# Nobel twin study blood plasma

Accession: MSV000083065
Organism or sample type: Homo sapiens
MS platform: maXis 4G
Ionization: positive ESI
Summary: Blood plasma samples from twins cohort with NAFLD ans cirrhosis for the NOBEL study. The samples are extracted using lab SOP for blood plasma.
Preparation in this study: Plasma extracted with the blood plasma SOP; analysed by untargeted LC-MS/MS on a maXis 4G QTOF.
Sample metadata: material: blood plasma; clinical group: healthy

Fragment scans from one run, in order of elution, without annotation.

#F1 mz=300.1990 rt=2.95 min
300.198,691; 234.186,43; 216.123,195; 202.107,182; 194.143,45; 193.140,999; 159.067,59; 145.047,55; 123.117,112; 102.091,277

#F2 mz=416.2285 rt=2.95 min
416.232,999; 414.206,68; 399.468,67; 334.016,58; 322.150,42; 320.725,40; 316.025,60; 313.100,49; 280.971,50; 256.047,41; 252.095,40; 245.095,41; 244.090,57; 243.047,42; 242.150,44; 226.080,41; 216.123,643; 202.104,70; 192.060,44; 168.957,42; 159.064,152; 145.046,43; 123.120,202; 114.064,63; 107.072,40; 104.111,45; 102.091,97; 84.080,51

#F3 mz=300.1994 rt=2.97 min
300.199,999; 269.034,102; 249.065,102; 227.039,108; 216.129,185; 212.141,116; 209.055,121; 206.135,110; 203.006,108; 202.110,828; 194.150,110; 193.142,681; 176.097,132; 173.127,116; 159.053,160; 145.049,224; 139.060,116; 130.088,132; 123.118,585; 123.043,130; 120.080,105; 111.037,102; 103.096,102; 102.091,544; 101.062,119; 99.045,127; 93.072,102; 81.069,141

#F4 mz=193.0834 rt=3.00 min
193.085,999; 178.026,145; 177.050,53; 175.130,203; 169.968,135; 169.026,183; 168.983,116; 168.943,179; 157.965,121; 151.935,97; 150.094,154; 138.069,97; 135.043,396; 134.060,121; 133.962,130; 132.928,183; 132.906,125; 130.066,169; 127.000,212; 115.055,140; 99.000,164; 94.024,164; 93.016,203; 80.993,188

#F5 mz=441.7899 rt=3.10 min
441.783,999; 435.165,147; 391.204,215; 388.168,137; 375.769,202; 373.013,157; 367.052,147; 285.189,140; 256.092,131; 245.082,199; 242.121,157; 238.125,140; 228.113,157; 218.085,196; 217.082,186; 200.936,166; 186.945,144; 182.974,131; 177.079,160; 157.062,131; 141.003,137; 129.099,144; 123.117,317; 118.069,140; 110.075,281; 102.091,140; 87.097,140; 84.045,255

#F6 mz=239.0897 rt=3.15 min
239.088,999; 237.144,72; 221.120,65; 215.013,82; 205.043,85; 202.015,72; 197.988,76; 196.054,85; 195.120,80; 183.938,69; 178.079,63; 170.059,65; 167.005,63; 164.067,69; 163.148,43; 161.075,50; 150.092,134; 148.127,28; 146.025,78; 120.082,78; 115.008,100; 109.938,39; 84.962,63

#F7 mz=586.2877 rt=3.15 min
582.945,257; 579.037,228; 560.808,204; 558.326,267; 553.031,242; 549.267,209; 501.742,999; 501.234,567; 500.262,194; 454.000,194; 443.738,199; 418.884,209; 365.201,179; 343.333,209; 324.130,301; 245.039,209; 243.097,228; 227.070,228; 217.090,209; 187.070,223; 185.092,247; 161.094,242; 158.100,179; 155.086,417; 152.089,257; 134.047,199; 132.104,179; 121.085,189

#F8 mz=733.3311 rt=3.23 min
729.822,466; 724.328,444; 721.336,433; 720.128,755; 665.568,999; 645.468,588; 645.360,799; 601.097,455; 592.190,522; 491.774,522; 445.258,544; 438.959,466; 401.192,455; 389.131,422; 355.998,422; 349.221,422; 305.015,488; 284.083,522; 271.140,666; 232.085,444; 200.068,466; 165.107,422; 158.093,466; 156.929,777; 141.066,666; 130.099,433; 129.098,511; 110.075,511

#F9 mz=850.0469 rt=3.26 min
850.057,204; 848.261,125; 846.450,109; 836.083,171; 809.003,231; 808.004,999; 754.391,100; 752.417,125; 726.748,119; 700.524,98; 694.243,95; 691.432,98; 660.304,117; 523.953,160; 505.243,111; 487.848,95; 480.230,100; 458.739,119; 326.144,92; 317.142,98; 314.787,106; 275.126,98; 254.975,209; 253.079,111; 239.172,95; 227.927,119; 173.990,114; 153.004,92

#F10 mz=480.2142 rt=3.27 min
480.215,999; 463.184,76; 461.047,71; 458.723,83; 435.188,243; 421.157,92; 417.179,83; 330.169,156; 329.166,87; 285.125,143; 285.016,92; 277.102,72; 267.116,123; 266.112,71; 253.979,92; 244.135,76; 239.118,129; 227.118,114; 226.083,72; 224.135,92; 207.041,76; 197.109,87; 197.090,96; 193.083,87; 163.038,71; 158.949,72; 145.058,134; 86.096,76

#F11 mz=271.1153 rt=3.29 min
271.116,999; 258.304,201; 255.236,95; 253.163,115; 253.124,98; 253.067,109; 239.975,101; 239.096,92; 227.086,185; 227.063,151; 225.224,92; 225.079,115; 209.985,104; 197.075,118; 194.964,95; 187.991,109; 179.075,109; 165.924,92; 165.091,123; 159.005,101; 144.990,104; 131.094,101; 130.081,193; 124.026,112; 123.117,123; 91.052,134; 86.096,101; 85.029,92

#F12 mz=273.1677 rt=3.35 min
273.168,999; 271.110,54; 264.114,51; 256.153,41; 255.162,38; 253.238,42; 245.077,50; 239.093,219; 221.908,49; 215.971,53; 214.113,42; 208.026,42; 184.075,28; 183.113,42; 179.073,97; 176.982,30; 160.973,49; 151.108,32; 150.003,44; 149.054,45; 145.064,47; 132.100,53; 115.040,54; 105.071,53; 98.980,42; 97.100,26; 97.064,37; 81.069,44

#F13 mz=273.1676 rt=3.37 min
273.167,999; 271.116,115; 265.104,50; 258.170,68; 240.093,128; 239.122,203; 239.090,291; 237.107,57; 214.089,60; 210.021,65; 208.982,53; 203.073,62; 197.118,53; 196.928,88; 193.127,53; 193.055,73; 189.042,70; 189.019,67; 149.010,60; 144.097,53; 141.023,60; 139.056,52; 128.985,73; 127.109,48; 111.077,57; 102.053,72; 101.062,80; 85.025,60

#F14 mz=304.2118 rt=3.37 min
304.215,999; 301.179,82; 291.195,73; 288.022,77; 279.122,60; 259.172,91; 254.124,75; 247.007,88; 245.146,73; 236.005,144; 227.137,148; 223.963,71; 218.118,93; 181.092,99; 170.965,55; 167.059,97; 154.961,73; 145.047,110; 144.902,69; 144.103,128; 135.115,64; 132.050,73; 125.097,133; 119.083,77; 115.114,80; 85.025,272; 84.078,57; 80.946,124

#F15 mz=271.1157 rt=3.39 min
271.115,999; 259.320,38; 252.172,49; 250.011,39; 248.030,42; 245.073,64; 242.133,44; 239.088,52; 231.063,57; 209.053,67; 205.027,51; 202.085,73; 193.193,82; 193.135,49; 191.023,67; 183.153,42; 153.051,55; 133.066,52; 131.003,41; 127.077,49; 124.084,55; 122.067,55; 122.031,52; 113.103,52; 99.044,55; 98.987,51; 97.063,49; 91.055,46

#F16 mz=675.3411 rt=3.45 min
675.338,999; 665.815,164; 656.335,181; 636.933,150; 629.374,304; 622.341,150; 558.911,164; 555.234,144; 524.270,164; 506.453,147; 481.165,191; 463.790,187; 459.743,144; 370.217,137; 344.125,187; 330.930,137; 317.219,164; 299.145,171; 279.093,171; 274.096,204; 267.116,150; 226.117,411; 186.132,140; 186.074,264; 178.084,144; 149.076,174; 129.103,331; 121.085,150

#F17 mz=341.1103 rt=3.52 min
339.175,85; 324.179,116; 324.117,97; 324.091,101; 323.102,999; 319.113,163; 311.143,113; 303.114,91; 295.192,94; 295.016,185; 294.045,94; 281.998,122; 279.101,91; 279.067,88; 277.003,101; 267.275,107; 259.077,101; 251.099,107; 210.086,132; 209.080,141; 206.967,132; 195.029,104; 195.010,110; 193.139,119; 181.085,113; 177.023,101; 167.023,116; 85.027,113

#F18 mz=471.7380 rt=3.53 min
453.207,99; 453.168,104; 437.132,118; 435.163,134; 412.103,99; 397.679,97; 365.952,104; 350.663,146; 350.149,134; 332.217,97; 306.128,104; 297.141,104; 296.161,148; 274.009,108; 265.051,106; 262.110,101; 245.185,106; 238.913,106; 234.113,115; 201.122,101; 165.082,193; 159.090,349; 158.996,111; 152.085,106; 132.101,415; 110.073,217; 87.049,101; 86.095,999

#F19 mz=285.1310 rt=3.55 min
285.132,999; 268.162,58; 267.113,58; 267.093,69; 266.024,56; 250.112,62; 249.150,71; 243.862,58; 226.135,67; 226.082,164; 218.023,77; 211.118,73; 205.124,96; 203.022,75; 191.005,62; 189.074,52; 175.028,60; 167.031,69; 157.078,65; 152.074,56; 147.110,67; 144.065,77; 143.935,112; 125.047,73; 125.020,54; 109.064,92; 85.964,79; 83.025,96

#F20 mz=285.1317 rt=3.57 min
285.129,999; 279.059,65; 274.089,74; 257.039,66; 251.133,72; 247.241,66; 234.230,65; 227.123,61; 203.026,70; 200.152,70; 196.972,66; 193.992,63; 181.051,65; 172.026,72; 167.106,88; 159.065,92; 145.068,68; 140.141,63; 137.090,84; 131.065,82; 127.076,70; 109.063,102; 100.046,59; 98.975,63; 97.099,63; 97.069,65; 86.095,63; 81.063,104

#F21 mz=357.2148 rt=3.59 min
357.213,787; 346.666,120; 327.154,92; 282.918,117; 271.064,92; 250.153,999; 245.196,103; 239.057,204; 223.124,131; 223.104,123; 217.128,92; 216.122,614; 213.981,95; 202.104,223; 201.118,114; 199.124,92; 187.025,126; 185.117,89; 153.999,109; 151.063,145; 149.095,100; 145.050,154; 143.095,126; 130.086,100; 123.120,220; 98.998,112; 84.080,112; 83.084,114

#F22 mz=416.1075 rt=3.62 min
416.108,242; 398.098,169; 355.170,41; 352.090,145; 311.065,81; 310.062,49; 299.137,100; 296.096,96; 295.089,159; 280.094,98; 279.094,999; 233.018,64; 220.059,76; 219.057,118; 217.123,42; 201.045,262; 152.059,69; 120.009,40

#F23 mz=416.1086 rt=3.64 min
416.111,181; 398.098,80; 352.093,61; 311.064,79; 310.053,55; 295.089,184; 280.097,199; 279.093,999; 220.060,45; 219.056,111; 201.045,194

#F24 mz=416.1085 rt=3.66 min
416.109,259; 398.098,95; 352.094,75; 311.065,86; 295.089,168; 280.098,139; 279.094,999; 231.001,41; 220.063,40; 219.056,75; 201.047,143

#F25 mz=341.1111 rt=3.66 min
341.114,999; 338.392,85; 324.113,96; 323.105,592; 309.106,154; 289.161,111; 286.110,161; 281.145,181; 279.095,100; 276.059,123; 274.882,115; 259.089,88; 258.083,100; 257.066,204; 203.023,146; 198.868,138; 193.085,173; 188.118,108; 176.894,81; 169.092,230; 168.064,135; 163.076,88; 161.136,138; 146.974,123; 145.027,111; 140.995,154; 121.088,135; 97.063,131

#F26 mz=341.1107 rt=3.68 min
341.108,824; 339.215,125; 324.105,256; 323.098,999; 303.114,112; 301.229,100; 296.059,147; 290.123,119; 280.876,109; 274.909,103; 256.118,97; 255.112,234; 252.054,153; 239.051,137; 215.150,119; 179.023,122; 176.061,109; 164.977,106; 160.953,97; 150.966,97; 133.103,109; 130.084,115; 124.079,119; 123.041,103; 123.020,144; 116.068,103; 104.108,131; 99.046,109

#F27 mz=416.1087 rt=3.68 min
374.041,151; 373.046,111; 358.048,105; 352.065,105; 335.041,114; 329.139,105; 329.041,111; 302.968,105; 295.089,166; 290.201,139; 279.094,999; 267.112,108; 256.728,207; 253.023,151; 246.953,105; 240.010,108; 209.100,108; 207.100,139; 205.090,148; 201.042,188; 199.065,102; 193.085,111; 185.027,114; 159.098,102; 155.082,114; 123.080,151; 110.073,151; 109.018,111

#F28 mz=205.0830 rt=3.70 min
205.086,999; 197.008,104; 196.126,92; 187.036,177; 183.017,111; 172.056,184; 164.113,127; 163.030,161; 163.007,142; 161.132,165; 159.051,111; 158.072,81; 157.991,92; 149.059,138; 147.082,161; 144.997,135; 140.992,131; 138.958,123; 135.022,142; 132.997,135; 132.075,135; 129.113,131; 125.094,181; 118.944,127

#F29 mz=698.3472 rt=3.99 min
695.862,89; 695.535,160; 695.334,87; 695.234,124; 659.351,93; 593.879,87; 592.608,87; 540.245,91; 524.216,95; 513.271,100; 502.745,139; 501.736,272; 501.242,999; 500.123,87; 496.189,89; 489.232,95; 464.220,112; 439.199,236; 395.226,153; 367.257,108; 314.080,87; 310.117,120; 240.175,91; 202.120,95; 201.125,104; 155.079,363; 152.075,93; 86.096,114

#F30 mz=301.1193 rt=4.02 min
301.117,688; 299.159,271; 283.204,142; 283.108,507; 275.113,201; 275.062,150; 274.077,142; 268.192,142; 255.289,145; 255.112,999; 253.976,161; 247.084,142; 240.065,177; 239.081,197; 237.022,142; 227.123,307; 213.105,189; 210.088,161; 197.066,169; 195.057,142; 186.091,161; 184.098,220; 169.080,142; 168.067,165; 155.074,197; 128.100,145; 115.036,145; 106.062,173
